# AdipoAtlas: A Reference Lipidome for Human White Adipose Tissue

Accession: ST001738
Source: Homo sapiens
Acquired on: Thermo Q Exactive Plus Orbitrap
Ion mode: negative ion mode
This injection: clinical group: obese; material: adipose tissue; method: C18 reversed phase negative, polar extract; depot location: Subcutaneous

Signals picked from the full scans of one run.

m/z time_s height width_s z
248.960 1518 3.5e6 7 -
112.985 1519 7.9e6 5 -
132.868 1519 2.1e6 12 -
212.075 1522 1.6e6 4 -
248.960 1526 3.3e6 5 -
112.986 1526 7.7e6 2 -
212.075 1529 1.9e6 4 -
112.986 1531 7.9e6 4 -
112.986 1532 7.7e6 2 -
212.075 1535 1.8e6 11 -
112.986 1537 7.4e6 3 -
112.986 1540 8.0e6 7 -
112.986 1543 7.8e6 2 -
248.960 1544 3.5e6 21 -
112.986 1545 8.0e6 10 -
112.986 1548 8.0e6 3 -
112.986 1552 7.9e6 2 -
132.868 1554 2.5e6 29 -
212.075 1554 1.8e6 12 -
248.960 1555 3.6e6 15 -
212.075 1558 1.7e6 5 -
112.986 1562 8.1e6 15 -
212.075 1567 1.7e6 9 -
248.960 1569 3.7e6 9 -
112.985 1575 8.0e6 5 -
212.075 1576 1.6e6 7 -
112.986 1576 7.9e6 2 -
212.075 1582 1.7e6 3 -
112.986 1583 7.9e6 6 -
174.956 1583 3.6e6 105 -
248.960 1583 3.4e6 6 -
212.075 1583 1.6e6 5 -
112.986 1587 8.0e6 11 -
174.956 1587 3.8e6 6 -
134.865 1591 1.3e6 5 -
212.075 1596 1.7e6 24 -
248.960 1598 3.6e6 27 -
134.865 1600 1.3e6 7 -
112.986 1601 8.0e6 13 -
134.865 1605 1.3e6 10 -
